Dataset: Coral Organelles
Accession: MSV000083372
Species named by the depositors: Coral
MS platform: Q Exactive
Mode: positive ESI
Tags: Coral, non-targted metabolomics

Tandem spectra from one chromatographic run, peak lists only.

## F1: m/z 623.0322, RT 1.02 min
# dominant (above 50% of base peak)
540.0013, 623.0317
# intermediate (15-50%)
331.9550, 393.9676, 415.9718, 455.9890, 475.9925, 477.9919, 558.0133
# minor (below 15%)
203.9601, 289.9485, 290.9094, 291.9307, 292.9182, 309.9535, 311.9512, 312.9302, 351.9552, 353.9538, 371.9608, 413.9685, 433.9904, 457.9871, 476.9899, 478.9925, 539.8981, 541.0144, 602.0122

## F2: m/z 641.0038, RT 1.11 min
# dominant (above 50% of base peak)
602.0223
# minor (below 15%)
364.0471, 371.9557, 455.9892, 500.0145, 519.9940, 543.0134, 567.7493, 582.0181, 598.8921, 601.9106, 602.5584, 603.0037, 631.0075, 641.0129

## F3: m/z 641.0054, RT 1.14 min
# dominant (above 50% of base peak)
602.0220
# intermediate (15-50%)
603.0344, 641.0073
# minor (below 15%)
126.9879, 138.9774, 206.9445, 268.9480, 342.8233, 440.7256, 455.9891, 470.8733, 477.9785, 540.0134, 582.0231

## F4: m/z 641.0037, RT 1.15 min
# dominant (above 50% of base peak)
602.0150
# minor (below 15%)
125.9965, 332.0098, 391.9653, 393.9665, 445.9367, 455.9760, 480.0073, 539.9948, 557.9271, 561.9962, 581.9949, 583.0283, 603.0198, 604.0242

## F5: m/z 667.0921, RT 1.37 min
# dominant (above 50% of base peak)
622.0314
# minor (below 15%)
208.9638, 401.7959, 477.9610, 540.0083, 602.0258, 609.4940, 623.0218

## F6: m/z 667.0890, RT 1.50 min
# dominant (above 50% of base peak)
622.0287
# minor (below 15%)
137.0092, 319.1828, 393.9699, 443.9716, 455.9897, 475.3961, 477.9828, 517.9907, 540.0074, 541.0179, 558.0069, 602.0288, 622.1093, 623.0314, 624.0341

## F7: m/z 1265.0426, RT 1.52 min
# dominant (above 50% of base peak)
644.0120
# intermediate (15-50%)
645.0154
# minor (below 15%)
622.0431, 643.9504, 969.3391

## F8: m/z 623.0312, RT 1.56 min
# dominant (above 50% of base peak)
540.0059, 623.0321
# intermediate (15-50%)
393.9700, 455.9861, 475.9940, 477.9887, 558.0167
# minor (below 15%)
125.9917, 269.9367, 287.9450, 289.9422, 290.9268, 291.9374, 311.9452, 331.9530, 333.9496, 351.9584, 352.9471, 353.9548, 373.9669, 391.9760, 395.9661, 413.9753, 415.9709, 457.9827, 478.9879, 541.0083, 559.0212

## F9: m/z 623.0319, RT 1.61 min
# dominant (above 50% of base peak)
540.0032, 623.0292
# intermediate (15-50%)
393.9668, 455.9846, 475.9899, 477.9866, 558.0134
# minor (below 15%)
287.9482, 289.9400, 290.9251, 291.9358, 331.9514, 333.9456, 351.9580, 353.9546, 373.9601, 413.9725, 415.9701, 457.9811, 478.9825, 541.0040, 559.0204

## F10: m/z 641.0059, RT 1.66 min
# dominant (above 50% of base peak)
602.0243
# intermediate (15-50%)
603.0352, 641.0015
# minor (below 15%)
187.9686, 307.9240, 309.9494, 419.0555, 421.1510, 432.9985, 455.9808, 461.1081, 477.9772, 482.7280, 513.0451, 540.0038, 561.9965, 581.9991, 583.0133, 622.0242

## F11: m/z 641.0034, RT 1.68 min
# dominant (above 50% of base peak)
602.0255
# intermediate (15-50%)
603.0394
# minor (below 15%)
206.0134, 219.0304, 220.9670, 289.0051, 371.9695, 373.9572, 374.9569, 436.0495, 467.0389, 478.9883, 520.9874, 540.0049, 542.0170, 561.9870, 582.0228, 583.0275, 584.0215, 602.9667, 604.0087, 637.9169, 640.9991

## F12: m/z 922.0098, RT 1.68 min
# dominant (above 50% of base peak)
922.0130
# minor (below 15%)
297.2378, 301.1418, 454.9125, 565.9646, 569.9747, 644.0085, 649.7001, 677.9943, 678.9713, 728.6021, 769.9651, 787.3620, 790.0079

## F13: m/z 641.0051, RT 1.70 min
# dominant (above 50% of base peak)
602.0262
# minor (below 15%)
233.0674, 291.9470, 303.9609, 327.0383, 336.8775, 374.9030, 392.0108, 415.9608, 477.9844, 520.0430, 524.9630, 538.0140, 540.0048, 544.5097, 562.0078, 601.8957, 602.9798, 603.0276, 639.0054

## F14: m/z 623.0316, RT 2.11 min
# dominant (above 50% of base peak)
540.0049, 623.0315
# intermediate (15-50%)
393.9691, 413.9763, 455.9865, 475.9924, 477.9887, 558.0164
# minor (below 15%)
269.9364, 287.9450, 289.9423, 290.9273, 291.9393, 311.9479, 329.9552, 331.9523, 333.9499, 351.9596, 353.9559, 373.9626, 391.9711, 395.9630, 411.9785, 415.9734, 457.9796, 478.9873, 541.0091, 559.0180

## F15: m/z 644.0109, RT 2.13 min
# dominant (above 50% of base peak)
602.0168, 644.0067
# intermediate (15-50%)
582.0215
# minor (below 15%)
123.9983, 202.9064, 206.9735, 220.8906, 222.9946, 248.9713, 300.9856, 324.8875, 331.9655, 349.0291, 351.9727, 425.9047, 432.9748, 455.9799, 518.0167, 520.0276, 537.9835, 538.0269, 540.0031, 562.0034, 562.0358, 583.0112, 603.0216, 637.9752, 639.9633

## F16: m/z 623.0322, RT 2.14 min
# dominant (above 50% of base peak)
540.0050, 623.0325
# intermediate (15-50%)
393.9705, 455.9873, 475.9929, 477.9893, 558.0170
# minor (below 15%)
269.9373, 287.9498, 289.9429, 290.9269, 291.9385, 331.9525, 351.9597, 353.9545, 395.9686, 413.9760, 415.9708, 457.9811, 478.9886, 541.0082, 559.0247

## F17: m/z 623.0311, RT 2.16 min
# dominant (above 50% of base peak)
540.0056, 623.0318
# intermediate (15-50%)
393.9704, 455.9875, 475.9933, 477.9899, 558.0176
# minor (below 15%)
269.9363, 287.9464, 289.9429, 329.9573, 331.9527, 351.9597, 353.9521, 373.9657, 395.9666, 413.9772, 415.9729, 457.9818, 478.9879, 541.0078, 559.0189

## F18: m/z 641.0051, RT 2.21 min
# dominant (above 50% of base peak)
602.0239
# minor (below 15%)
391.9558, 394.9682, 460.0568, 498.8524, 518.0115, 540.0136, 541.9934, 562.0326, 582.0227, 601.9661, 603.0350, 604.0315, 617.9620, 619.9333, 622.0245, 641.0041

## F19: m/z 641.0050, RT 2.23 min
# dominant (above 50% of base peak)
602.0243
# intermediate (15-50%)
603.0273
# minor (below 15%)
139.9927, 308.9996, 317.1673, 330.9881, 338.0009, 413.9409, 480.9504, 517.4095, 517.9978, 538.0090, 542.0039, 562.0200, 581.9962, 597.9497, 601.9547, 624.0115, 631.1429, 637.9738

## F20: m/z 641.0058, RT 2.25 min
# dominant (above 50% of base peak)
602.0250
# intermediate (15-50%)
603.0164
# minor (below 15%)
222.0837, 275.1084, 280.9686, 296.9755, 300.9851, 314.0605, 365.1310, 393.9745, 414.9547, 457.9380, 492.8195, 495.1985, 509.8962, 517.9721, 540.0061, 543.1411, 574.6665, 582.0246, 622.0505, 630.9886, 641.0099

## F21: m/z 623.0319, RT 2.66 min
# dominant (above 50% of base peak)
540.0052, 623.0330
# intermediate (15-50%)
393.9686, 413.9757, 415.9705, 455.9868, 475.9939, 477.9895, 558.0170
# minor (below 15%)
125.9920, 269.9377, 287.9483, 289.9430, 290.9256, 291.9384, 311.9458, 329.9558, 331.9523, 333.9508, 351.9589, 353.9554, 373.9638, 391.9763, 395.9658, 457.9839, 478.9853, 541.0098, 559.0193

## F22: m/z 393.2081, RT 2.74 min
# dominant (above 50% of base peak)
393.2096
# minor (below 15%)
107.0836, 150.8938, 164.0458, 167.9949, 177.1276, 178.8911, 206.9667, 208.0028, 231.0399, 245.9309, 255.0433, 256.1016, 272.9581, 275.0731, 287.0924, 296.1082, 310.9819, 311.1697, 347.0580

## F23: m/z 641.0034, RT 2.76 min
# dominant (above 50% of base peak)
602.0239
# intermediate (15-50%)
603.0179, 640.9963
# minor (below 15%)
122.0051, 296.0971, 327.2005, 340.0044, 378.9079, 490.3316, 518.0026, 540.0073, 561.9968, 582.0230

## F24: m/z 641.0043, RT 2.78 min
# dominant (above 50% of base peak)
602.0247
# minor (below 15%)
205.0411, 291.1618, 455.9904, 502.0030, 510.2145, 520.0172, 539.9919, 561.9984, 571.5611, 582.0020, 583.0052, 598.7593, 603.0283, 603.9738, 622.0573, 641.0068

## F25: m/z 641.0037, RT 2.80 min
# dominant (above 50% of base peak)
602.0215
# minor (below 15%)
107.0854, 254.9390, 269.0641, 271.9857, 290.1230, 325.2145, 340.1385, 393.9715, 415.9756, 437.0743, 455.9797, 518.0084, 538.0144, 538.1456, 540.0158, 582.0151, 603.0255, 604.0209, 632.9252, 640.9974

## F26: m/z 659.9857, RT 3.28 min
# dominant (above 50% of base peak)
657.3691
# intermediate (15-50%)
658.3638
# minor (below 15%)
156.0947, 162.0717, 168.0033, 185.0467, 215.1267, 251.1265, 285.1267, 310.9467, 312.9625, 334.0696, 378.0922, 394.0832, 413.2529, 471.3113, 488.1466, 506.5114, 546.1387, 576.3610, 602.0229, 605.2753, 641.0109, 657.2174, 658.0612

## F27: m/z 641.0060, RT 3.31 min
# dominant (above 50% of base peak)
602.0228
# intermediate (15-50%)
640.9982
# minor (below 15%)
101.0282, 125.0931, 168.0119, 196.1216, 203.1028, 224.8448, 246.1421, 255.0689, 264.1705, 267.1722, 301.1366, 339.1509, 391.1501, 436.0890, 509.9500, 518.0092, 538.0034, 540.0110, 565.1365, 582.0217, 601.9432, 603.0485, 604.0439, 619.9775, 622.0383, 637.9720

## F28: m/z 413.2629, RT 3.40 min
# dominant (above 50% of base peak)
185.1299
# intermediate (15-50%)
186.1344, 413.2596
# minor (below 15%)
105.0278, 113.0916, 163.0237, 167.1112, 178.9954, 189.0700, 231.1168, 268.1526, 269.1000, 283.0846, 288.9451, 293.1549, 297.0833, 316.2200, 341.2380, 348.1102, 370.1099, 384.2366

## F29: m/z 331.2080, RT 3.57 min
# dominant (above 50% of base peak)
331.2084
# minor (below 15%)
142.0802, 156.0967, 175.1161, 207.1173, 210.9523, 225.0723, 240.0755, 257.1066, 271.0735, 284.0303, 301.1056, 313.2035, 316.2737, 329.1927

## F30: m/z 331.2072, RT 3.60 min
# dominant (above 50% of base peak)
331.2095
# intermediate (15-50%)
329.1946
# minor (below 15%)
155.0835, 181.0926, 199.0833, 207.1270, 210.0596, 221.9012, 223.0642, 224.8897, 236.0803, 285.1546, 311.9735, 314.1259

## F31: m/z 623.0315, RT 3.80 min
# dominant (above 50% of base peak)
540.0056, 623.0325
# intermediate (15-50%)
393.9702, 455.9870, 475.9938, 477.9899, 558.0161
# minor (below 15%)
269.9364, 287.9470, 289.9422, 290.9279, 291.9398, 311.9474, 329.9578, 331.9524, 333.9484, 351.9590, 353.9557, 373.9636, 391.9751, 395.9619, 413.9760, 415.9725, 457.9837, 478.9874, 541.0090, 559.0211

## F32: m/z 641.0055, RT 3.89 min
# dominant (above 50% of base peak)
602.0253
# intermediate (15-50%)
641.0083
# minor (below 15%)
126.0635, 133.0878, 141.0515, 169.0732, 179.0755, 189.1200, 200.9919, 227.0271, 245.1147, 283.1064, 297.1160, 309.1936, 336.9329, 352.2003, 366.1455, 400.1797, 408.2526, 427.0360, 442.0917, 467.8460, 537.9728, 575.9565, 582.0223, 601.9566, 603.0113, 604.0237

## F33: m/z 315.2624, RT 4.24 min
# dominant (above 50% of base peak)
212.2007
# intermediate (15-50%)
213.2033
# minor (below 15%)
155.1430

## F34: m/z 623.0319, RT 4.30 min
# dominant (above 50% of base peak)
540.0052, 623.0314
# intermediate (15-50%)
393.9692, 455.9879, 475.9930, 477.9895, 558.0161
# minor (below 15%)
269.9354, 287.9473, 289.9418, 290.9268, 291.9388, 311.9460, 329.9587, 331.9531, 333.9483, 351.9598, 352.9446, 353.9542, 371.9669, 373.9634, 395.9629, 413.9766, 415.9713, 457.9835, 478.9881, 541.0114, 559.0214

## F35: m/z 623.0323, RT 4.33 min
# dominant (above 50% of base peak)
540.0049, 623.0319
# intermediate (15-50%)
393.9696, 413.9768, 455.9858, 475.9924, 477.9875, 558.0162
# minor (below 15%)
269.9359, 287.9470, 289.9418, 290.9240, 291.9380, 309.9506, 329.9550, 331.9519, 333.9515, 351.9588, 353.9535, 373.9634, 391.9739, 395.9646, 415.9705, 416.9587, 457.9840, 478.9834, 541.0081, 559.0236

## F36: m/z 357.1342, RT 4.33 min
# dominant (above 50% of base peak)
297.1122
# intermediate (15-50%)
270.1029, 296.1048, 298.1191
# minor (below 15%)
156.0708, 184.0993, 194.0458, 271.1010, 280.0721, 280.0937, 281.0926, 299.1237, 301.1706, 325.1119, 339.1230

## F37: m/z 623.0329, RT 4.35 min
# dominant (above 50% of base peak)
540.0014, 623.0297
# intermediate (15-50%)
393.9654, 455.9813, 475.9870, 477.9849, 558.0120
# minor (below 15%)
125.9903, 245.9315, 247.9305, 269.9323, 287.9426, 289.9381, 290.9234, 291.9331, 331.9490, 333.9450, 351.9580, 353.9530, 373.9583, 395.9597, 413.9720, 415.9676, 457.9768, 478.9819, 541.0049, 559.0140

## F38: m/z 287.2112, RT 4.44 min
# dominant (above 50% of base peak)
219.1748
# intermediate (15-50%)
203.1419
# minor (below 15%)
157.0980, 161.0876, 163.1137, 175.1469, 204.1454, 220.1801

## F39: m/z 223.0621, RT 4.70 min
# dominant (above 50% of base peak)
166.9858, 209.0125
# intermediate (15-50%)
108.9934, 121.0677, 121.1072, 124.0908, 136.0188, 155.9787, 157.0199, 157.1022, 162.0436, 173.0498, 183.0250, 190.9930, 195.0423, 207.0294, 208.9902, 210.9116

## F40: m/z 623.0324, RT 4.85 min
# dominant (above 50% of base peak)
540.0064, 623.0319
# intermediate (15-50%)
393.9710, 413.9756, 455.9874, 475.9929, 477.9899, 558.0156
# minor (below 15%)
204.9742, 287.9488, 289.9444, 290.9253, 291.9402, 311.9493, 329.9583, 331.9532, 333.9494, 351.9583, 352.9452, 353.9524, 373.9636, 395.9641, 411.9808, 415.9713, 457.9841, 478.9873, 541.0092, 559.0212

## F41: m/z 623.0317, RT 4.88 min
# dominant (above 50% of base peak)
540.0073, 623.0399
# intermediate (15-50%)
393.9707, 413.9747, 415.9738, 455.9879, 475.9947, 477.9897, 558.0180
# minor (below 15%)
125.9919, 269.9362, 274.9341, 287.9466, 289.9431, 290.9247, 291.9359, 329.9594, 331.9535, 333.9492, 351.9610, 352.9448, 353.9536, 373.9640, 391.9727, 395.9697, 457.9864, 478.9891, 541.0133

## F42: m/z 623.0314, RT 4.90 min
# dominant (above 50% of base peak)
540.0059, 623.0326
# intermediate (15-50%)
393.9691, 413.9785, 415.9708, 455.9875, 475.9930, 477.9885, 558.0153
# minor (below 15%)
245.9364, 269.9365, 289.9423, 290.9252, 331.9526, 333.9494, 351.9607, 353.9539, 373.9637, 395.9670, 457.9840, 478.9858, 541.0084, 559.0200

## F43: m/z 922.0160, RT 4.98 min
# dominant (above 50% of base peak)
922.0131
# intermediate (15-50%)
369.1561
# minor (below 15%)
101.0939, 129.0719, 247.9327, 249.1476, 313.0865, 333.1382, 351.1510, 415.1945, 416.1337, 470.0465, 490.5776, 501.9663, 565.3077, 602.1329, 627.3452, 663.8980, 719.9963, 741.2929, 790.4290, 853.1386, 912.1347

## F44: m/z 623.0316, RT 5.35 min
# dominant (above 50% of base peak)
540.0058, 623.0319
# intermediate (15-50%)
393.9696, 455.9872, 475.9927, 477.9884, 558.0161
# minor (below 15%)
125.9916, 269.9354, 287.9458, 289.9429, 290.9266, 329.9554, 331.9533, 351.9593, 353.9550, 373.9613, 395.9674, 413.9768, 415.9727, 457.9841, 478.9872, 541.0082, 559.0199

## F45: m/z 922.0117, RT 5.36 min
# dominant (above 50% of base peak)
922.0132
# intermediate (15-50%)
341.1281
# minor (below 15%)
172.9495, 190.9534, 195.9604, 208.9647, 213.9693, 288.9195, 305.0981, 305.1275, 311.1274, 312.1193, 342.1364, 359.1431, 360.1455, 364.1561, 382.1622, 443.0316, 443.0746, 454.9154, 491.3079, 509.3144, 527.3308, 622.0254, 677.9806, 789.9269, 789.9932, 862.5232

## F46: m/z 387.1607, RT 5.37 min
# dominant (above 50% of base peak)
190.9523
# intermediate (15-50%)
136.9216, 154.9338, 172.9433, 208.9608, 341.1284
# minor (below 15%)
121.1001, 136.8954, 167.0667, 174.9521, 190.9129, 192.9490, 195.9528, 209.1830, 213.9678, 223.1377, 226.1504, 243.1635, 261.1662, 265.1365, 305.1087, 323.1158, 326.8654, 342.1350, 343.1384, 344.8568, 359.1409, 367.8881

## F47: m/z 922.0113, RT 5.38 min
# dominant (above 50% of base peak)
922.0107
# minor (below 15%)
95.0520, 121.1029, 190.9528, 192.9470, 208.9634, 213.9706, 214.9747, 217.9617, 311.1182, 323.1192, 341.1279, 342.1266, 343.1290, 359.1375, 360.1484, 367.2045, 410.1515, 492.3074, 509.3155, 527.3221, 593.2477, 622.0261, 677.9744, 678.9712, 789.9824, 881.3874, 886.3212

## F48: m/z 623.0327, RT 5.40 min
# dominant (above 50% of base peak)
540.0048, 623.0308
# intermediate (15-50%)
393.9689, 413.9745, 455.9852, 475.9918, 477.9878, 558.0156
# minor (below 15%)
269.9356, 287.9449, 289.9426, 290.9265, 291.9375, 329.9570, 331.9509, 333.9476, 351.9579, 353.9541, 373.9614, 395.9625, 415.9708, 457.9824, 478.9859, 541.0085, 559.0153

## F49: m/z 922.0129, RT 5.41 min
# dominant (above 50% of base peak)
922.0135
# intermediate (15-50%)
341.1308
# minor (below 15%)
112.0764, 169.1965, 172.9409, 177.9406, 190.9214, 190.9520, 208.9651, 213.9683, 270.9080, 277.1447, 288.9203, 323.1172, 329.1438, 342.1335, 343.1235, 345.1233, 359.1378, 360.1443, 377.1327, 382.1566, 393.3043, 483.0536, 509.3080, 599.2645, 677.9879, 789.9509

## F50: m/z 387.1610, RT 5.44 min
# dominant (above 50% of base peak)
190.9525
# intermediate (15-50%)
136.9209, 154.9312, 172.9412, 208.9639, 341.1292
# minor (below 15%)
109.1004, 118.0930, 155.9375, 190.9241, 192.9514, 232.8910, 238.9749, 240.1831, 243.1633, 246.9069, 261.1684, 264.9194, 279.1758, 305.1094, 323.1138, 342.1364, 343.1247, 344.8813, 359.1373, 362.8871, 364.1523, 377.1448

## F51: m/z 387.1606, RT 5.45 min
# dominant (above 50% of base peak)
190.9526
# intermediate (15-50%)
136.9205, 154.9329, 172.9441, 208.9632, 341.1262
# minor (below 15%)
157.0666, 161.1319, 174.9395, 174.9640, 191.9530, 192.9474, 195.9554, 213.9672, 238.0351, 246.9113, 248.9466, 261.1763, 264.9140, 297.2391, 305.1130, 323.1160, 324.1131, 326.1762, 342.1374, 343.1342, 344.8741, 359.1285
